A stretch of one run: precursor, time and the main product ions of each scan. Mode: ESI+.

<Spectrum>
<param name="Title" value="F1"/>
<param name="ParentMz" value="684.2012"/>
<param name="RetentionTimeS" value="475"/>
<x>147.0649 207.0326 221.0838 266.9994 281.0499 295.1002 324.9869 341.0184 355.0706 400.9846 429.0885 489.0558 684.2029</x>
<ab>2 4 6 3 4 2 2 27 14 3 34 2 100</ab>
</Spectrum>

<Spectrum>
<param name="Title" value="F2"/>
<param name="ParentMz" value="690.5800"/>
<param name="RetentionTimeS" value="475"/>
<x>261.2230 265.2526 333.2759 339.2911 340.2925 341.2953 372.2924 389.3130 390.2643 390.3068 391.3196 393.3001 395.3180 405.2989 407.3179 416.2832 433.3260 465.3871 466.3951 467.4011 527.4035 528.4093 529.4131 575.5016 585.4864 655.5554 672.5719 673.5624</x>
<ab>12 7 9 20 19 13 7 10 8 18 11 27 63 37 35 8 7 7 48 40 8 13 17 26 70 64 12 100</ab>
</Spectrum>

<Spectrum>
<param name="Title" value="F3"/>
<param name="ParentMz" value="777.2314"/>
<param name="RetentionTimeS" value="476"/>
<x>263.2373 265.2550 309.2829 371.1066 477.3575 478.3679 479.3725 480.3835 503.3696 504.3757 505.3932 547.4727 551.5090 575.4911 575.5134 576.5185 591.5098 599.4830 601.5068 601.5314 602.5038 602.5240 741.6100 759.6095 759.6472 760.6129 760.6413 777.2375</x>
<ab>5 6 14 4 65 29 100 25 68 33 13 3 7 15 16 10 4 4 23 27 13 35 5 33 10 18 8 17</ab>
</Spectrum>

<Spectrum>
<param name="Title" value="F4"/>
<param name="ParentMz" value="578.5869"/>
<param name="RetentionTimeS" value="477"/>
<x>266.2848 284.2943 312.3263 560.5766 578.5822</x>
<ab>48 7 17 48 100</ab>
</Spectrum>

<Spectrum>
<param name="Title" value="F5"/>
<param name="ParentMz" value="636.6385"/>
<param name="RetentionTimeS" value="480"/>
<x>59.0636 263.2354 337.2757 339.2900 363.2895 601.5200 618.5870 618.6270 619.5280 636.6326</x>
<ab>5 4 40 49 3 100 4 4 21 27</ab>
</Spectrum>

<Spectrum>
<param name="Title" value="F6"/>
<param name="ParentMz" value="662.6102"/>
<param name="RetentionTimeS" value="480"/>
<x>203.1799 269.2276 287.2387 341.3065 361.2748 627.5366 645.5465</x>
<ab>8 11 17 100 17 41 37</ab>
</Spectrum>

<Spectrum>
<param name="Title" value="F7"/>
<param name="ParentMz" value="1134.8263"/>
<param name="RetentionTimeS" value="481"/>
<x>177.1114 309.2821 1134.8214</x>
<ab>1 18 100</ab>
</Spectrum>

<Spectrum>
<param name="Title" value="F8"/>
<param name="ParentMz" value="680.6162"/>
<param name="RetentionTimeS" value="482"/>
<x>263.2380 264.2399 380.2887 381.2984 382.3045 383.3076 384.3213 406.3028 407.3140 408.3200 409.3222 495.2656 573.4904 574.4911 575.4954 603.5284 607.3951 663.4547 663.5491</x>
<ab>4 4 8 24 48 40 4 6 29 48 58 3 5 27 100 8 4 11 19</ab>
</Spectrum>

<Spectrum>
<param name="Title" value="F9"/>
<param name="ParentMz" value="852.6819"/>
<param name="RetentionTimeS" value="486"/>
<x>184.0736 491.3759 492.3794 493.3740 521.4564 522.4606 523.4686 535.4332 549.4905 551.4949 553.3952 555.3971 561.4499 563.4703 575.5076 577.5199 579.4582 589.4849 591.4965 602.5221 603.5289 617.5187 693.5693 775.6260 799.6862 817.6897 835.6458 835.6962</x>
<ab>9 12 17 34 36 11 36 13 33 9 14 10 79 31 22 27 20 35 18 14 26 18 13 9 13 100 13 35</ab>
</Spectrum>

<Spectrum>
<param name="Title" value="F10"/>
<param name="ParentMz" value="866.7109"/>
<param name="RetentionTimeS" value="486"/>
<x>273.1833 277.2073 313.2853 477.3517 505.3824 507.3678 521.4512 523.4673 533.4066 543.3931 549.4882 551.4999 569.4266 574.4905 575.4235 575.5072 577.4676 577.5154 579.5234 599.5184 603.4634 603.5485 742.6116 813.6479 831.6665 831.7168 849.6646 866.7047</x>
<ab>2 1 1 3 4 4 2 12 2 2 3 2 2 2 3 2 2 5 2 2 3 2 2 3 8 4 9 100</ab>
</Spectrum>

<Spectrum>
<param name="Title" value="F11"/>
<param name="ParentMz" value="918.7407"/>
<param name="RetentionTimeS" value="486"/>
<x>277.2184 289.1834 307.1905 487.3466 491.3676 505.3927 531.4098 549.4838 573.4881 575.5004 577.5187 587.4695 589.4814 599.4651 601.4461 603.4614 611.4633 619.4562 627.4599 629.4825 645.4744 743.5817 811.6785 865.6842 867.7087 883.7014 901.7103 918.7389</x>
<ab>1 2 1 1 1 2 1 2 7 3 13 2 2 1 4 1 4 6 4 1 6 2 1 2 4 8 17 100</ab>
</Spectrum>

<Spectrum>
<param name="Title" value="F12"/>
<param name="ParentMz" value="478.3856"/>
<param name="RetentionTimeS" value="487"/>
<x>88.1136 281.0443</x>
<ab>100 8</ab>
</Spectrum>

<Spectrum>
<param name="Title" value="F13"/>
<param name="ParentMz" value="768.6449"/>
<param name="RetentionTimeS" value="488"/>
<x>313.2692 339.2895 453.3565 467.3779 468.3719 469.3520 469.3788 479.4140 481.4084 494.3944 495.3705 495.3953 497.3866 523.4042 549.4921 551.5007 575.4771 575.5181 576.5147 577.5225 578.5239 579.5358 710.5430 719.5811 719.6128 733.6296 751.6333 768.6503</x>
<ab>2 2 1 1 1 4 3 3 1 3 11 7 8 5 12 4 2 2 2 5 2 4 2 2 1 6 6 100</ab>
</Spectrum>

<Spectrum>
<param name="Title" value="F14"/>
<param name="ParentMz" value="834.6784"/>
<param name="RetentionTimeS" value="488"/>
<x>223.1330 361.2753 474.3713 491.3724 493.3931 517.4103 519.4409 521.4590 533.3885 535.3975 537.4288 543.4030 545.4565 549.4893 561.4158 563.4406 563.4710 573.4875 577.5210 598.5028 599.4913 602.5251 603.5327 747.6097 781.6283 799.6692 817.6650 834.6801</x>
<ab>2 3 2 1 2 2 3 1 3 21 1 2 4 1 27 1 2 4 18 2 1 2 3 1 1 21 8 100</ab>
</Spectrum>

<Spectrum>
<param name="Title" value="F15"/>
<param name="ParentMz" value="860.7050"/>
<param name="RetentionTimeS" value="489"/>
<x>223.1326 339.2914 493.3961 543.4163 561.4157 573.4890 575.5080 587.4300 603.5379 773.6398 797.6644 825.6575 825.6961 843.6683 860.6974</x>
<ab>2 2 2 2 55 2 2 2 21 2 3 6 2 5 100</ab>
</Spectrum>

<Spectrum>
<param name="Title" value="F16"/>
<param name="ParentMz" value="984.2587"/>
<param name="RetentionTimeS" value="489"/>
<x>207.0313 267.0007 281.0535 283.0476 341.0155 342.0203 343.0173 355.0712 356.0708 371.1037 372.0898 372.1096 373.0960 373.1122 429.0901 430.0915 430.1193 431.0965 445.1131 446.1191 447.0965 521.1226 715.5069 767.5815 781.5972 797.6247 853.6183 984.2617</x>
<ab>2 2 5 2 3 2 3 10 4 12 2 3 2 2 6 3 2 6 8 5 3 4 2 4 3 4 2 100</ab>
</Spectrum>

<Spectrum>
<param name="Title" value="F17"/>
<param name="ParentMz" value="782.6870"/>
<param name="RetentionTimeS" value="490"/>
<x>465.3927 467.4102 482.3548 483.3637 491.4130 492.4164 493.4253 508.3814 508.4104 509.3799 509.4144 519.4423 521.4594 523.4639 537.4456 547.4728 548.4824 549.4816 551.4970 575.5040 577.5127 578.5234 579.5297 593.5062 603.5351 733.5784 747.6510 765.6573</x>
<ab>32 30 8 6 15 4 100 5 4 10 6 28 29 4 5 42 4 17 3 25 4 5 6 5 9 5 45 38</ab>
</Spectrum>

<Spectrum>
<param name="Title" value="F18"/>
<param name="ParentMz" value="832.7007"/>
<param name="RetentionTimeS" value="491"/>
<x>515.4099 517.4263 519.4381 533.3850 535.4037 543.4413 545.4569 547.4724 561.4503 571.4733 573.4896 589.4814 597.4893 599.4994 601.5159 615.4971 779.6580 797.6656 815.6666</x>
<ab>3 10 20 25 29 8 13 4 6 4 5 7 13 3 22 5 6 100 9</ab>
</Spectrum>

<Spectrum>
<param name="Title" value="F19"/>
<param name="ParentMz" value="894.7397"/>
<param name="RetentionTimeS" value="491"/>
<x>277.2172 293.2130 463.3430 477.3569 491.3753 503.3735 505.3884 531.4065 535.3972 549.4892 551.5038 561.4511 577.4503 587.4653 589.4836 603.4657 603.5377 605.4802 615.4999 621.4819 631.4921 719.5827 799.6448 825.7031 843.7078 859.7030 877.7098 894.7387</x>
<ab>2 2 4 2 5 1 2 2 3 18 1 7 2 8 4 2 1 1 8 1 2 20 1 2 9 4 1 100</ab>
</Spectrum>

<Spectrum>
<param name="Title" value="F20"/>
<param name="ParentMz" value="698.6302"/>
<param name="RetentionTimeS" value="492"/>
<x>88.1138 309.2778 310.2829 311.2838 425.3264 467.4112 495.4438 551.5035 579.5358 681.4274 698.6273</x>
<ab>56 3 4 3 4 4 8 9 4 2 100</ab>
</Spectrum>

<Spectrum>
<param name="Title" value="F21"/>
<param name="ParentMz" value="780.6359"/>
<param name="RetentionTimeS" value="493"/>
<x>311.2594 313.2758 339.2878 463.3736 465.3935 467.4128 479.3678 480.3759 481.3671 489.3975 491.4104 493.4259 505.3931 506.3885 507.3730 509.4201 521.4554 535.4358 537.4520 547.4720 549.4885 563.4680 575.5036 577.5178 591.4989 605.5426 745.6260 763.6387</x>
<ab>5 5 5 6 11 8 7 17 47 5 7 22 6 11 56 10 10 13 5 21 9 25 100 30 24 7 7 25</ab>
</Spectrum>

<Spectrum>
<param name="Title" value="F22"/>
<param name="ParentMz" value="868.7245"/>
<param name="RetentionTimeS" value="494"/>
<x>285.2434 293.2102 313.2741 439.3422 467.3744 477.3528 505.3958 506.4031 509.3844 523.4692 535.4006 561.4507 571.4341 577.4473 577.5212 589.4824 595.4596 605.4860 693.5666 773.6235 808.6599 815.6909 817.6952 833.6895 850.7131 851.6630 851.7202 868.7209</x>
<ab>1 1 1 2 2 1 1 1 2 23 5 15 2 2 4 9 1 1 8 1 1 1 9 2 1 3 1 100</ab>
</Spectrum>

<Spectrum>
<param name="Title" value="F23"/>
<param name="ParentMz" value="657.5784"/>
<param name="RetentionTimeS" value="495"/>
<x>355.2858 356.2867 357.2903 358.2931 381.3010 382.3033 383.3076 384.3102 385.3206 386.3232 409.3348 410.3339 411.3383 412.3420 439.3740 440.3743 468.3993 523.4634 524.4664 550.4915 551.4957 552.4986 579.5316 580.5276 640.5524 657.5763</x>
<ab>3 7 10 5 5 15 23 20 8 5 2 7 10 6 1 1 1 2 2 4 13 33 1 8 1 100</ab>
</Spectrum>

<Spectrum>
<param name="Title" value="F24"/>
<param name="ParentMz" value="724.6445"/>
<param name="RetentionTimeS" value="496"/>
<x>88.1135 423.3112 425.3264 451.3411 465.3945 493.4227 521.4555 549.4841 577.5176 605.5498 707.5810 724.6364</x>
<ab>51 2 4 10 3 7 16 3 42 5 2 100</ab>
</Spectrum>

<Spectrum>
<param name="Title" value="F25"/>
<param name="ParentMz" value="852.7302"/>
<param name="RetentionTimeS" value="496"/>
<x>277.2160 313.2733 439.3414 493.3925 507.3914 519.4056 521.4551 523.4719 535.4304 549.4818 551.4993 561.4487 563.4568 563.4744 575.5019 576.5084 577.5153 579.4589 589.4822 603.5283 607.4866 617.5103 693.5695 799.6785 817.6847 835.6459 835.6991 852.7219</x>
<ab>4 2 3 2 3 2 4 22 5 6 3 36 2 2 7 2 22 5 18 2 2 2 12 4 36 3 6 100</ab>
</Spectrum>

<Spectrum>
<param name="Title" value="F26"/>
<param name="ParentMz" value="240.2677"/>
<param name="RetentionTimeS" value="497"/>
<x>55.0612 59.0516 69.0769 73.0327 83.0894 84.0861 85.0409 85.0574 88.1107 121.0292 127.0876 133.0845 164.0833 195.1229 198.1172 198.1858 223.1145 223.1634 240.2683</x>
<ab>4 1 2 4 6 8 10 2 1 3 13 1 3 5 2 3 7 3 100</ab>
</Spectrum>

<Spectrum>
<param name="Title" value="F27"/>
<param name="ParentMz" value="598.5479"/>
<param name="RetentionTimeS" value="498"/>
<x>313.2745 339.2892 340.2923 341.2947 563.5395 580.5401 581.5485</x>
<ab>51 38 6 5 100 7 64</ab>
</Spectrum>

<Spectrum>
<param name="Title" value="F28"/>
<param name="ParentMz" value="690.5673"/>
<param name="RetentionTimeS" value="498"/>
<x>161.1313 297.2579 315.2695 341.3026 389.3052 417.2984 445.3333 467.4094 473.3640 501.3927 529.4280 655.5650 673.5745 690.5717</x>
<ab>7 3 7 20 15 11 7 77 11 10 2 22 32 100</ab>
</Spectrum>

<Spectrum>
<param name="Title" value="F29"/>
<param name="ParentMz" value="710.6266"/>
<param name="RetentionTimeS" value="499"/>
<x>74.0984 88.0774 88.1131 89.1165 264.2695 283.2522 411.3156 453.2894 454.2946 455.3079 507.4312 577.4969 577.5269 622.4775 669.2605 693.5712 693.5809 693.6093 708.2495 710.6267</x>
<ab>18 1 9 1 1 1 1 2 1 1 1 1 2 3 1 3 1 1 1 100</ab>
</Spectrum>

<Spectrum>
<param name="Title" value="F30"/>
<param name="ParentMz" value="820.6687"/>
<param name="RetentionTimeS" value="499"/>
<x>479.3646 493.4261 495.4384 503.4106 519.4347 520.4033 521.3831 521.4566 522.4421 523.3967 523.4570 529.4283 531.4403 533.4459 547.3970 547.4756 549.4443 549.4785 549.4985 575.4536 575.5037 577.5141 601.5182 603.5320 771.6060 785.6597 803.6430 820.6635</x>
<ab>2 2 2 5 2 4 28 3 1 19 2 2 1 2 6 6 3 4 2 4 5 5 13 8 3 19 8 100</ab>
</Spectrum>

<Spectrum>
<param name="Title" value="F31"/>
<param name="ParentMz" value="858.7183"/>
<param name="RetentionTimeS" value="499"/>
<x>543.4391 545.4577 547.4740 559.4113 561.4490 563.4648 569.4564 571.4686 573.4814 587.4689 595.4675 597.4850 599.5038 615.4982 805.6710 823.6793 841.6867 858.7086</x>
<ab>4 11 6 5 17 7 6 7 3 4 4 4 13 4 4 67 8 100</ab>
</Spectrum>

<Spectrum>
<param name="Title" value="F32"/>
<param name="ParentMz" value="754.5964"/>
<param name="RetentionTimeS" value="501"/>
<x>285.2466 311.2409 311.2594 313.2737 339.2862 409.3320 439.3832 455.3100 467.4095 481.3853 495.4427 509.4252 523.4733 531.4401 537.4497 549.4850 551.5010 563.4983 565.4747 571.4813 577.5212 579.5382 649.5178 672.5623 719.6114 737.5713 737.6146 754.6047</x>
<ab>3 3 3 9 5 23 3 4 9 15 7 7 10 3 12 10 9 11 6 4 31 3 9 4 3 5 7 100</ab>
</Spectrum>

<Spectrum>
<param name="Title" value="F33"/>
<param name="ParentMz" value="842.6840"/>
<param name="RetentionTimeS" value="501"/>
<x>159.1148 491.4027 493.3827 517.4081 523.3765 525.3938 527.4046 543.4036 545.4210 560.4052 569.4224 571.4207 571.4422 575.5064 579.5397 601.5184 602.5073 603.5373 619.5239 657.5670 807.6081 807.6564 825.6135 825.6620 842.6865</x>
<ab>1 2 2 2 3 10 3 28 19 2 6 2 3 7 2 20 2 20 6 2 2 11 3 47 100</ab>
</Spectrum>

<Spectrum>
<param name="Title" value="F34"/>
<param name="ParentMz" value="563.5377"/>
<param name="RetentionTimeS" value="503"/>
<x>57.0762 69.0715 71.0883 95.0848 99.1171 109.1065 123.1099 563.5359</x>
<ab>2 2 1 2 4 3 3 100</ab>
</Spectrum>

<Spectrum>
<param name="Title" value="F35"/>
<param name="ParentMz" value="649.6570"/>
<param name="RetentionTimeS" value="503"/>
<x>262.2527 264.2689 265.2725 282.2800 283.2845 613.6112 631.6203</x>
<ab>3 25 20 3 3 12 100</ab>
</Spectrum>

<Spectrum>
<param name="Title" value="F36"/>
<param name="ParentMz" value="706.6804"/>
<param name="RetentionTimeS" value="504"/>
<x>263.2374 407.3167 409.3323 411.3473 435.3474 463.3782 489.3951 491.4103 517.4255 519.4415 545.4573 573.4880 601.5193 689.5715</x>
<ab>6 26 100 4 57 15 47 18 20 49 10 56 25 17</ab>
</Spectrum>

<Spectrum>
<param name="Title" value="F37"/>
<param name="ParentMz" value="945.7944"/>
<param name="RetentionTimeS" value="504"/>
<x>530.3912 532.4091 549.4843 550.4987 575.5018 576.5054 577.5126 578.5205 601.5178 602.5149 602.5450 603.5328 604.5377 614.4824 627.4575 628.4656 629.4734 645.4645 646.4724 653.4726 654.4790 671.4796 812.6310 821.6564 892.7028 910.7185 927.7381 928.7348</x>
<ab>9 7 6 8 21 35 16 25 29 39 9 13 24 8 13 33 10 15 27 11 11 8 11 6 31 100 7 99</ab>
</Spectrum>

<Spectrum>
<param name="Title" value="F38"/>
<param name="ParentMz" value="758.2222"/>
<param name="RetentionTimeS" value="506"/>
<x>147.0650 207.0323 221.0832 267.0002 281.0513 326.9695 341.0184 355.0676 369.1248 407.3106 415.0388 429.0888 475.0006 503.1048 524.4757 711.6368 739.6461 758.2199</x>
<ab>3 2 4 1 20 2 9 5 1 1 6 10 1 14 1 1 3 100</ab>
</Spectrum>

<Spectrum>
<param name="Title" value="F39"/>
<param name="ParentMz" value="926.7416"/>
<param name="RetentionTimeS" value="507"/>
<x>275.2021 293.2100 337.2770 489.3651 491.3727 593.4586 595.4725 597.4865 599.5045 601.5211 605.4756 609.4511 611.4675 613.4830 627.4601 629.4742 631.4922 653.4796 796.6151 824.6469 833.6737 838.6624 873.6926 875.7142 891.7055 908.7276 909.7105 926.7353</x>
<ab>2 2 1 1 1 1 3 4 14 4 1 2 8 3 7 11 4 1 1 1 1 1 5 12 14 5 6 100</ab>
</Spectrum>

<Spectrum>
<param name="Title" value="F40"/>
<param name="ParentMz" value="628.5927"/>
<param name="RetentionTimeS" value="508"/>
<x>313.2714 327.2878 341.3052 355.2836 355.3161 383.3162 523.4734 593.5485 611.5646 628.5976</x>
<ab>10 15 18 23 8 15 16 88 4 100</ab>
</Spectrum>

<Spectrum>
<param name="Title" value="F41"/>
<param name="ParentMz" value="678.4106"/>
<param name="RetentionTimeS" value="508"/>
<x>262.2572 405.3014 407.3379 573.4857 580.5355 612.6151 633.6344 633.6648 643.5649</x>
<ab>18 6 10 100 77 56 24 24 8</ab>
</Spectrum>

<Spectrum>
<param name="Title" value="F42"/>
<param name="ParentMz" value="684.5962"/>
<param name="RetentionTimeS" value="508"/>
<x>59.0622 165.0947 264.2319 265.2527 281.0560 341.0160 384.3183 384.3413 385.3219 386.3199 387.3085 387.3237 408.3167 409.3171 409.3466 410.3237 411.3235 411.3462 429.0854 448.3827 576.5066 577.5127 578.5074 579.5082 579.5297 649.5853 684.5927</x>
<ab>1 1 1 4 1 1 4 1 18 5 1 3 3 17 1 19 3 1 4 2 1 14 13 21 12 1 100</ab>
</Spectrum>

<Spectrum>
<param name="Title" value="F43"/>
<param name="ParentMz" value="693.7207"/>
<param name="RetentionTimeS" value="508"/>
<x>88.1133 262.2517 337.2745 338.2776 339.2893 340.2923 393.3347 394.3419 395.3535 396.3571 407.3105 578.5281 588.6099 606.6214 630.6199 658.5834 676.5920 693.7236</x>
<ab>22 4 16 15 11 9 8 9 18 24 3 3 3 8 8 100 26 44</ab>
</Spectrum>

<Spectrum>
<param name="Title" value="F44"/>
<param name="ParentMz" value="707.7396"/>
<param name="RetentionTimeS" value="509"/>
<x>263.2379 264.2411 265.2531 407.3155 408.3195 409.3318 410.3349 436.3516 490.3990 520.4451 574.4928 601.5198 602.5211 672.5651 690.5751</x>
<ab>6 4 4 59 68 55 62 5 4 3 10 21 100 4 25</ab>
</Spectrum>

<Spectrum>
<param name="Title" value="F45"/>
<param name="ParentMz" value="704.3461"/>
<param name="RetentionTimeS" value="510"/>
<x>269.2145 407.3017 407.3259 409.3209 409.3609 473.3612 481.4243 487.3770 521.4557 599.4938 599.5182</x>
<ab>11 7 34 7 7 30 41 53 97 25 100</ab>
</Spectrum>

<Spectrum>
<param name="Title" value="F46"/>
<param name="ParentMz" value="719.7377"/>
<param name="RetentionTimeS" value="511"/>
<x>88.1136 266.2870 339.2990 397.3180 397.3376 398.3412 421.3384 422.3267 424.3439 446.3437 464.3793 466.3938 496.4440 547.4780 548.4755 574.4931 602.5195 604.5349 604.5497 614.5186 614.6235 632.6317 684.5953 684.6298 701.6624 702.5763 702.6237 719.7410</x>
<ab>36 4 3 3 4 8 5 4 4 3 3 2 3 4 16 4 3 11 4 4 5 19 3 5 5 12 4 100</ab>
</Spectrum>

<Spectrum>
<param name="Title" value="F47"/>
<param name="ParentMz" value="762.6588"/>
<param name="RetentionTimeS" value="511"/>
<x>74.0992 88.1117 100.1143 184.0776 313.2755 352.2814 463.3322 465.3575 489.3566 491.3735 545.3697 547.4803 573.4620 573.4941 575.5090 577.5035 577.5311 605.5443 618.5122 702.5264 745.4984 745.6217 762.6553</x>
<ab>11 1 2 3 1 1 1 1 3 2 1 1 2 1 2 2 5 1 1 1 1 3 100</ab>
</Spectrum>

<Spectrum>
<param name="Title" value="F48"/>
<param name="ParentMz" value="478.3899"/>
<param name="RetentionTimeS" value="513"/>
<x>88.1138 478.3862</x>
<ab>100 65</ab>
</Spectrum>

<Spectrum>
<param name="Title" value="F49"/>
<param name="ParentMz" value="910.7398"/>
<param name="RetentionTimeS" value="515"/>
<x>547.4737 573.4849 576.5068 577.5145 579.5252 587.4723 589.4807 592.5074 593.4528 595.4750 597.4856 599.4967 601.5067 603.5142 613.4764 614.5016 615.4651 615.4965 618.5235 619.4954 619.5286 621.4962 623.5042 822.6172 875.7103 892.7273 893.7224 910.7340</x>
<ab>2 2 1 1 1 1 4 1 1 2 4 5 1 1 5 1 1 3 1 1 1 1 3 1 28 1 12 100</ab>
</Spectrum>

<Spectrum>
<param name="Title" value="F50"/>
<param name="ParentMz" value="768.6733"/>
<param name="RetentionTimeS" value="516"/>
<x>161.1330 313.2754 339.2909 467.3700 471.3496 473.3616 495.4053 523.3777 525.3942 545.4559 547.4700 551.4999 577.5189 578.5245 579.5293 595.5318 751.5869</x>
<ab>9 12 11 5 6 26 9 27 5 96 9 4 100 4 11 4 7</ab>
</Spectrum>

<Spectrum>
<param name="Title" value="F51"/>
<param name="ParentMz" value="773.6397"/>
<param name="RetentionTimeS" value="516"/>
<x>59.0641 233.1885 417.3354 435.3429 443.3817 473.3613 491.3710 517.4147 517.4332 520.4642 523.3597 523.4689 545.4431 551.5126 567.4419 575.5009 576.5198 599.5161 603.5263 755.6035 756.5870 773.6301</x>
<ab>5 1 1 1 1 1 4 2 1 1 1 1 4 1 3 1 2 1 1 1 2 100</ab>
</Spectrum>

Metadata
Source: Homo sapiens
Sample: time: 7 days; method: positive ion mode; dose: 1 uM; material: white adipose tissue
Title: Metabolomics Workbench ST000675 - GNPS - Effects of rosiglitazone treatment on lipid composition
